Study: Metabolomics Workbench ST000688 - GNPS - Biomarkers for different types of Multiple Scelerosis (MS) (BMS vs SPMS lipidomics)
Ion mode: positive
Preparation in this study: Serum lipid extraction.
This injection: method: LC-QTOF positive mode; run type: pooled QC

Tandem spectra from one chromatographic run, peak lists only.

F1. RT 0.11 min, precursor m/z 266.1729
m/z: 55.0639 88.1102 101.0596 107.9675 115.0864 121.0265 149.0223 150.0261 164.9188 183.1100 192.0755 192.9586 204.9440 206.0878 206.1017 224.0979 249.1216 249.1729 266.1721
I: 2 2 2 1 3 2 23 23 2 1 1 1 1 4 5 2 2 1 100

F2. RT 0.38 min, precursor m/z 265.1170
m/z: 98.9184 100.9157 112.8959 114.8920 121.0312 122.0689 122.9650 125.0180 136.9373 149.0216 152.0212 165.0693 166.0748 166.9490 167.0849 183.0610 184.0929 191.0389 205.0915 206.9785 207.0132 265.1149
I: 12 42 38 59 10 8 9 8 11 84 43 17 12 100 57 18 15 33 10 16 78 33

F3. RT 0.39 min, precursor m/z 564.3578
m/z: 112.8955 114.8929 136.9397 138.9379 218.9425 220.9408 268.8305 270.8279 284.9711 292.8750 294.8719 300.9443 302.9441 310.8464 318.9174 384.9464 400.9185 464.9497 466.7831 466.9493 482.9246 564.3591
I: 44 28 51 46 32 44 23 26 26 56 35 64 96 25 48 24 41 42 100 70 73 21

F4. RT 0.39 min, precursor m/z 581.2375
m/z: 136.9393 138.9384 218.9431 220.9412 234.9159 236.9150 276.9039 284.9713 292.8760 300.9459 302.9450 316.9209 318.9185 382.9509 398.9233 400.9223 416.8969 480.9261 482.9261 483.9305 498.8992 581.2402
I: 59 52 51 49 12 22 9 8 8 49 43 47 100 10 11 33 18 33 97 10 36 34

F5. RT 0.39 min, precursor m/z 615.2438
m/z: 112.8950 136.9382 204.9670 236.9149 268.9968 270.8297 276.8998 278.9017 284.9725 292.8751 293.8783 294.8715 316.9187 433.0159 434.8340 450.9790 517.2401 532.8112 532.9802 533.8198 538.8851 615.2460
I: 37 30 18 21 33 28 28 21 26 100 21 60 26 19 23 48 18 18 32 41 22 80

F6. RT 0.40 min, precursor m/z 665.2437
m/z: 136.9388 138.9392 166.9496 218.9412 222.9875 234.9158 292.8752 294.8741 300.9466 302.9467 304.9893 316.9199 386.9942 482.9283 484.9215 507.7924 566.9346 566.9735 567.9166 570.8320 604.9353 665.2485
I: 77 63 44 43 92 62 77 61 68 57 40 100 86 71 40 41 92 41 41 58 65 64

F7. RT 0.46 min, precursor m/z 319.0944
m/z: 94.9289 136.9397 138.9377 138.9939 218.9431 220.9406 233.0355 236.9151 274.9086 319.0955
I: 7 52 100 4 22 47 4 24 7 87

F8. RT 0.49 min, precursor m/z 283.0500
m/z: 69.0355 91.0526 114.9596 119.0493 119.0840 135.0784 139.0746 163.0257 163.0749 167.0683 181.0860 201.0914 205.1554 223.0985 225.1144 255.1161 265.1069 265.1424 283.0493
I: 1 1 1 15 1 2 2 3 2 2 25 1 2 10 1 1 4 3 100

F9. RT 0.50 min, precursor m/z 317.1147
m/z: 136.9398 218.9433 234.9169 317.1148
I: 100 40 17 71

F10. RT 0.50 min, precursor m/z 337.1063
m/z: 96.9248 112.8940 129.0721 136.9405 138.9386 140.9379 172.9069 176.8745 178.8772 238.9272 254.9099 255.0726 255.1037 273.1859 277.0378 277.1178 277.2175 301.2159 305.1687 319.2214 337.1038
I: 7 3 4 2 4 2 5 8 5 14 1 2 1 2 3 3 5 2 4 3 100

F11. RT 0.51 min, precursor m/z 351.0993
m/z: 69.0695 104.9912 112.8948 123.0817 142.9872 163.9680 186.9942 197.0819 219.1726 252.8647 252.9188 268.8328 268.9964 269.0334 269.0754 283.0506 291.0307 291.1018 314.9748 333.1702 333.2015 351.0989
I: 2 5 8 2 2 1 9 4 1 2 7 5 15 4 12 3 4 7 1 4 9 100

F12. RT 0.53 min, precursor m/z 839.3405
m/z: 425.1355 453.1672 839.3408
I: 31 100 11

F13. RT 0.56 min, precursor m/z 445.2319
m/z: 59.0628 133.0653 143.0878 157.1014 159.1144 175.1083 194.1183 224.1095 253.1952 263.1677 271.2052 346.0203 362.9486 376.9267 385.1361 399.3219 408.9667 409.3093 427.2857 427.3248 428.3170 445.2295
I: 28 5 6 11 9 5 12 4 28 4 41 4 4 4 4 8 8 6 8 18 8 100

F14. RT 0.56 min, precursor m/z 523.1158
m/z: 179.1398 319.2247 425.1359 438.2062 441.1210 463.0885 463.1067 463.1765
I: 7 4 100 15 13 5 10 13

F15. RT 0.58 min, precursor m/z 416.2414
m/z: 119.0865 120.0898
I: 100 60

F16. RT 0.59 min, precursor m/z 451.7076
m/z: 183.0403 201.1612 239.1526 416.3152 416.3426 433.3323 434.1572 437.1913
I: 11 16 13 11 17 44 23 100

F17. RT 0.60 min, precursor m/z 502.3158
m/z: 88.0767 88.1135 119.0857 415.2126
I: 29 100 15 23

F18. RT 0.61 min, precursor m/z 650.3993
m/z: 119.0861 219.1740 415.2132 650.4053
I: 6 70 16 100

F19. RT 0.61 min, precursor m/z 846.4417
m/z: 119.0860 281.1385 415.2119 432.2381 846.4420
I: 13 6 100 50 25

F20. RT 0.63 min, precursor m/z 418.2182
m/z: 119.0852 120.0885 121.0916 135.0781 418.2203
I: 95 85 29 4 100

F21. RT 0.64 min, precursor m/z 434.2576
m/z: 119.0851 120.0887 121.0919 135.0798 136.0832 137.0859 282.1416 283.1439 417.2186
I: 53 36 9 20 16 5 6 8 100

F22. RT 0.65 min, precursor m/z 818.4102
m/z: 119.0847 281.1370 387.1882 404.2073 415.2123 432.2383 818.4207
I: 16 6 26 9 100 52 36

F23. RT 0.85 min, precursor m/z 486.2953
m/z: 71.0644 83.0876 88.0778 88.1139 89.1147 100.1136 102.1312 118.1255 119.0844 163.1462 175.0214 331.1359 343.1307 387.1986 387.2245 399.2048 415.3474 433.3451 451.3406 468.3774 486.2975
I: 1 2 3 18 1 7 2 2 2 1 1 1 1 4 3 5 1 1 5 2 100

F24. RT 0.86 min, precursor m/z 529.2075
m/z: 409.1739 473.1454 529.2077
I: 25 100 72

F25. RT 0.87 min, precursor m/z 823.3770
m/z: 409.1734 437.1930 438.1961 439.1996 453.1700 454.1698 455.1656 823.3772
I: 29 100 7 6 10 4 10 44

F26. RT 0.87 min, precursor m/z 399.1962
m/z: 83.0507 119.0852 175.0129 199.0725 227.0475 235.1461 283.1072 287.0683 317.1136 338.9692 343.1310 356.9853 399.1947
I: 4 24 6 5 9 7 5 18 5 9 100 4 62

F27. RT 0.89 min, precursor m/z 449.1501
m/z: 260.9909 337.0226 389.3399 393.0862 403.3548 413.3418 431.3528 449.1490
I: 6 51 10 100 6 8 28 72

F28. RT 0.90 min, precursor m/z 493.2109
m/z: 165.0311 175.0143 275.0685 321.0275 331.1313 377.0911 387.1942 395.0996 433.1565 451.1637 475.3745 476.2965 493.2133
I: 5 6 7 4 40 20 14 39 29 100 4 4 97

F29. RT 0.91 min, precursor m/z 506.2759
m/z: 100.1114 102.1293 105.0678 119.0821 119.0926 121.1001 161.1306 285.2538 295.2995 337.1675 337.1743 411.1788 423.2426 426.3696 438.2040 447.1936 453.3414 461.2221 471.2906 471.3478 488.3242 488.3477
I: 39 19 16 17 20 23 17 13 14 21 16 11 11 11 17 100 28 79 17 73 12 19

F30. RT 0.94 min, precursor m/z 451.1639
m/z: 117.0083 147.0199 165.0288 175.0148 231.0816 275.0683 313.1201 321.0291 331.1299 339.0365 377.0912 387.1953 391.1688 395.1018 406.1701 433.1555 434.1806 451.1631
I: 1 2 4 8 3 2 3 5 25 3 10 9 2 30 1 9 3 100

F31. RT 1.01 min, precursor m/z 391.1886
m/z: 71.0927 113.1306 145.1006 149.0223 158.0728 167.0307 173.0589 173.0950 175.0157 181.0662 207.0416 225.0540 241.1209 269.0450 287.0539 287.0660 327.2094 331.0434 335.1010 373.2111 373.2656 391.1862
I: 2 3 7 45 4 5 2 20 2 5 3 6 4 2 3 2 3 31 3 2 2 100

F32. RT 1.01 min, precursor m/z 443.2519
m/z: 59.0630 59.0775 100.1130 101.1159 119.0850 133.0661 147.1158 153.1270 163.1091 263.1283 264.1348 305.2355 323.2289 341.2446 360.9597 383.2933 389.3354 398.2031 407.3483 425.3168 425.3459 443.2542
I: 22 3 14 3 19 2 17 4 3 5 6 9 8 5 5 5 8 18 3 5 5 100

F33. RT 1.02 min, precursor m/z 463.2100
m/z: 59.0628 99.0806 120.0858 147.0277 219.1745 295.2245 298.9582 300.2605 380.9558 381.1096 403.2121 403.2355 422.1774 427.3100 428.3127 445.3357 445.3762 446.3372 463.2082
I: 40 2 5 6 5 2 8 2 7 21 7 7 12 7 5 35 5 2 100

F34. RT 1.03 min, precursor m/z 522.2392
m/z: 88.0769 105.0688 119.0497 242.0701 260.9940 265.1059 337.0250 385.1627 393.0892 399.1542 449.1502 469.3646 479.2137 504.2372 505.2226 520.6033
I: 8 18 10 4 15 11 25 6 47 8 100 6 23 6 69 6

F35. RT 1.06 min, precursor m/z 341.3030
m/z: 57.0711 69.0711 97.1021 109.1026 119.0833 137.1339 141.1316 207.1729 229.0409 235.2409 245.2264 253.2587 263.2359 281.2463 299.2586 301.1453 341.3033
I: 5 4 4 5 4 4 6 5 6 6 17 6 21 100 73 7 51

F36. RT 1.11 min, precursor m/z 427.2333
m/z: 59.0618 59.0765 88.1129 119.0842 133.0717 151.0731 262.9842 273.0568 329.1148 344.9911 345.2431 367.1749 385.1822 409.3083 427.2326
I: 25 6 2 14 3 2 5 1 15 6 6 2 5 2 100

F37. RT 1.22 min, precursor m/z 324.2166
m/z: 107.0885 149.0229 205.0847 207.1385 279.1592 306.2456 307.2259 324.2177
I: 7 100 28 5 62 9 33 63

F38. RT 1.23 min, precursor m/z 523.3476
m/z: 59.0616 127.0043 184.0726 185.0747 186.0775 187.0808 464.2026 487.3722 505.3319 505.3510 505.4208 523.3466
I: 1 1 27 14 18 6 4 3 4 3 2 100

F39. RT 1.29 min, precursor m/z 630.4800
m/z: 86.0976 89.0625 133.0851 177.1111 221.1356 243.2312 265.1645 459.2771 519.2431 570.2990 570.7835 572.3431 582.2932 600.2889 613.4477 628.4635 630.4769
I: 1 3 7 6 1 1 1 18 1 3 1 1 1 1 9 2 100

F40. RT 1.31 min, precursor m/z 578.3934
m/z: 184.0727 502.3336 520.3397 578.3896
I: 26 8 100 10

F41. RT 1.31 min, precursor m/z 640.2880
m/z: 104.1076 203.0073 203.0233 206.0535 262.0820 304.0244 338.0583 477.1777 483.2512 499.2250 520.3444 524.2390 537.1903 542.3259 558.2941 566.3286 580.2900 582.2911 640.2921
I: 3 3 2 2 11 4 2 5 8 9 2 4 45 17 25 7 3 7 100

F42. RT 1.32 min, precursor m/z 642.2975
m/z: 104.1081 192.9590 211.2040 282.0380 343.1946 463.1894 479.1862 523.2129 526.2619 538.1943 539.2004 560.2880 582.2856 606.2963 625.2738 625.4727 642.3070
I: 4 1 2 2 10 3 4 5 13 2 1 1 32 1 1 1 100

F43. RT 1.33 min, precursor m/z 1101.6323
m/z: 499.2223 523.2208 542.3237 558.2953 566.3221 582.2963 1085.6444 1098.0615 1101.6307
I: 2 2 3 16 2 15 1 1 100

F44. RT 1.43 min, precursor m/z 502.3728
m/z: 203.1790 269.2262 287.2375 313.2741 330.2779 359.2079 361.2737 441.2413 443.2765 459.2422 484.2827 485.3484
I: 5 6 8 7 13 6 100 5 17 5 52 12

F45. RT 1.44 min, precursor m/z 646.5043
m/z: 89.0607 90.0638 133.0861 134.0895 135.0905 177.1160 178.1161 184.0715 221.1391 371.2281 416.2585 459.2849 460.2847 461.2860 520.3448 547.2686 566.3327 586.2706 629.2764 629.4731 644.4185 646.5011
I: 2 1 5 1 1 2 1 1 1 1 2 3 10 12 2 1 1 2 2 3 1 100

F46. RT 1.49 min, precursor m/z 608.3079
m/z: 104.1079 445.2283 521.3466 534.2943 548.3360 549.2386 573.4530 591.4664 608.3135
I: 3 1 1 1 3 21 2 2 100

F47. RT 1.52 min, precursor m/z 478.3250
m/z: 263.2371 306.2804 337.2741 417.2367 419.2534 460.2811 478.3297
I: 8 9 100 5 5 41 77

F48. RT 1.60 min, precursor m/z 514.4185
m/z: 89.0606 90.0625 100.1124 133.0846 134.0869 135.0892 177.1113 178.1245 221.1348 222.1421 283.2581 285.1768 327.1996 328.2045 329.2055 414.7634 415.2579 443.3883 497.1441 497.3959 514.4191
I: 6 3 3 17 6 4 5 2 3 1 3 3 14 30 29 3 3 5 2 11 100

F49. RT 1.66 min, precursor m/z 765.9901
m/z: 459.2471 460.2507 518.3206 519.3248 765.9848
I: 26 4 100 15 16

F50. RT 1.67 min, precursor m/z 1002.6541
m/z: 104.1063 184.0708 478.3266 496.3388 497.3388 510.3532 518.3202 754.9922 755.4897 910.5352 954.5607 991.6730 992.6815 999.4341 1002.6585
I: 1 1 1 5 1 1 2 2 1 1 1 10 3 1 100

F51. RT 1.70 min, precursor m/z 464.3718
m/z: 121.0993 131.0832 135.0793 149.0947 153.0892 163.1467 167.1036 171.1378 187.1461 205.1574 223.1677 369.2853 383.3301 387.3256 393.3134 401.3430 411.3253 429.3368 447.3448 464.3736
I: 5 5 9 9 8 22 7 4 15 24 100 5 5 5 9 11 24 29 73 53

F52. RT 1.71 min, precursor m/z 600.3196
m/z: 89.0593 104.1061 105.1092 133.0843 177.1105 415.2529 437.2034 459.2473 518.3219 540.3027 583.4412 600.3227
I: 5 56 12 11 7 35 27 46 100 11 14 59

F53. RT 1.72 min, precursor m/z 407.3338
m/z: 89.0605 133.0848 149.0234 155.0104 167.0338 235.0641 239.1492 407.3386
I: 25 20 25 4 13 10 100 40

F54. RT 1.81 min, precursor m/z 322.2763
m/z: 121.1004 187.1099 235.1681 262.9834 281.1795 305.2512 305.2704 322.2776
I: 3 11 2 2 9 7 15 100

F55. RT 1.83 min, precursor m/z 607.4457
m/z: 59.0618 86.0967 104.1044 184.0729 198.0879 325.2110 326.2126 327.2193 339.2908 343.2223 445.3272 495.3811 504.3277 522.3524 536.3644 572.4327 589.4180 589.4410 605.4965 607.4464
I: 1 12 1 2 1 1 1 2 2 1 1 1 1 4 6 1 1 1 1 100

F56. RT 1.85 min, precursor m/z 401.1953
m/z: 245.0789 281.1778 299.1880 338.2085 341.0958 341.1892 341.2448 343.1941 401.1983
I: 1 9 1 3 9 12 2 7 100

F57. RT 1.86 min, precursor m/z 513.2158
m/z: 250.9836 457.1511 513.2144
I: 5 100 40

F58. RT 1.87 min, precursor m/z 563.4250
m/z: 247.1668 283.1870 339.2510 485.2649 504.2424 563.4286
I: 1 1 29 2 2 100

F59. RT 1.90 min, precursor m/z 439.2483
m/z: 319.1940 337.2043 379.2143 439.2477
I: 100 28 9 21

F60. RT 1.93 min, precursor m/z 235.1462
m/z: 57.0724 179.1058 190.0786 205.1009 219.1178 220.1236 235.1482
I: 5 11 10 39 11 100 78
